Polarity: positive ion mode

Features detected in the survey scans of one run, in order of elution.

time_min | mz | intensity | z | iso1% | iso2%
15.74 | 619.597 | 1.3e2 | - | - | -
15.74 | 447.370 | 1.1e2 | - | - | -
15.74 | 488.420 | 1.1e2 | - | - | -
15.74 | 515.431 | 1.1e2 | - | - | -
15.74 | 675.639 | 9.6e1 | - | - | -
15.74 | 473.377 | 9.3e1 | - | - | -
15.74 | 682.627 | 8.2e1 | - | - | -
15.74 | 419.339 | 6.4e1 | - | - | -
15.74 | 486.508 | 5.2e1 | - | - | -
15.75 | 642.576 | 1.7e2 | - | - | -
15.75 | 470.471 | 1.3e2 | - | - | -
15.75 | 487.392 | 1.2e2 | - | - | -
15.75 | 585.515 | 1.1e2 | - | - | -
15.75 | 503.438 | 1.1e2 | - | - | -
15.75 | 469.455 | 1.0e2 | - | - | -
15.75 | 475.401 | 1.0e2 | - | - | -
15.75 | 568.470 | 9.1e1 | - | - | -
15.75 | 428.425 | 5.7e1 | - | - | -
15.75 | 693.697 | 4.5e1 | - | - | -
15.75 | 607.598 | 1.2e2 | - | - | -
15.75 | 595.604 | 1.0e2 | - | - | -
15.75 | 641.584 | 8.3e1 | - | - | -
15.75 | 556.590 | 6.8e1 | - | - | -
15.75 | 652.561 | 6.6e1 | - | - | -
15.75 | 291.256 | 5.6e1 | - | - | -
15.75 | 458.374 | 4.7e1 | - | - | -
15.75 | 718.715 | 4.6e1 | - | - | -
15.75 | 313.244 | 4.3e1 | - | - | -
15.75 | 678.253 | 4.3e1 | - | - | -
15.76 | 643.567 | 8.5e1 | - | - | -
15.76 | 790.604 | 6.3e1 | - | - | -
15.76 | 744.578 | 6.2e1 | - | - | -
15.76 | 367.317 | 5.4e1 | - | - | -
15.77 | 338.348 | 9.5e1 | - | - | -
15.77 | 625.648 | 6.8e1 | - | - | -
15.77 | 397.347 | 6.6e1 | - | - | -
15.77 | 711.624 | 5.9e1 | - | - | -
15.77 | 420.351 | 5.6e1 | - | - | -
15.78 | 495.474 | 1.7e2 | - | - | -
15.78 | 465.417 | 1.5e2 | - | - | -
15.78 | 746.577 | 9.8e1 | - | - | -
15.78 | 569.489 | 8.6e1 | - | - | -
15.78 | 554.456 | 8.5e1 | - | - | -
15.78 | 409.358 | 8.5e1 | - | - | -
15.78 | 500.421 | 8.4e1 | - | - | -
15.78 | 460.378 | 7.1e1 | - | - | -
15.78 | 357.271 | 7.1e1 | - | - | -
15.78 | 472.487 | 5.2e1 | - | - | -
15.79 | 559.498 | 1.4e2 | - | - | -
15.79 | 684.604 | 1.2e2 | - | - | -
15.79 | 746.566 | 9.8e1 | - | - | -
15.79 | 541.441 | 9.1e1 | - | - | -
15.79 | 528.547 | 8.6e1 | - | - | -
15.79 | 811.501 | 8.4e1 | - | - | -
15.79 | 692.700 | 7.9e1 | - | - | -
15.79 | 932.629 | 4.5e1 | - | - | -
15.80 | 658.628 | 1.3e2 | - | - | -
15.80 | 513.419 | 1.0e2 | - | - | -
15.80 | 474.402 | 1.0e2 | - | - | -
15.80 | 421.359 | 9.5e1 | - | - | -
15.80 | 789.525 | 8.9e1 | - | - | -
15.80 | 661.648 | 8.1e1 | - | - | -
15.80 | 780.527 | 8.0e1 | - | - | -
15.80 | 699.619 | 8.0e1 | - | - | -
15.80 | 732.595 | 5.7e1 | - | - | -
15.80 | 703.695 | 5.0e1 | - | - | -
15.80 | 812.494 | 4.9e1 | - | - | -
15.81 | 598.522 | 1.8e2 | - | - | -
15.81 | 638.654 | 1.6e2 | - | - | -
15.81 | 656.586 | 1.4e2 | - | - | -
15.81 | 491.434 | 1.4e2 | - | - | -
15.81 | 806.550 | 1.3e2 | - | - | -
15.81 | 483.464 | 1.3e2 | - | - | -
15.81 | 498.406 | 1.2e2 | - | - | -
15.81 | 631.598 | 9.7e1 | - | - | -
15.81 | 499.508 | 9.6e1 | - | - | -
15.81 | 680.706 | 7.6e1 | - | - | -
15.81 | 412.385 | 6.7e1 | - | - | -
15.81 | 530.472 | 1.7e2 | - | - | -
15.81 | 408.934 | 1.7e2 | 1 | 29 | -
15.81 | 452.415 | 1.7e2 | - | - | -
15.81 | 481.454 | 1.5e2 | - | - | -
15.81 | 397.219 | 1.4e2 | - | - | -
15.81 | 626.562 | 1.4e2 | - | - | -
15.81 | 406.935 | 1.3e2 | - | - | -
15.81 | 642.596 | 1.3e2 | - | - | -
15.81 | 517.457 | 1.3e2 | - | - | -
15.81 | 712.642 | 9.1e1 | - | - | -
15.81 | 569.586 | 8.7e1 | - | - | -
15.81 | 446.360 | 8.5e1 | - | - | -
15.81 | 457.355 | 8.2e1 | - | - | -
15.81 | 357.266 | 8.2e1 | - | - | -
15.81 | 616.466 | 8.0e1 | - | - | -
15.81 | 353.298 | 7.9e1 | - | - | -
15.81 | 653.569 | 7.0e1 | - | - | -
15.81 | 675.663 | 7.0e1 | - | - | -
15.81 | 714.684 | 6.2e1 | - | - | -
15.81 | 407.930 | 5.9e1 | - | - | -
15.81 | 444.355 | 5.5e1 | - | - | -
15.81 | 354.200 | 5.1e1 | - | - | -
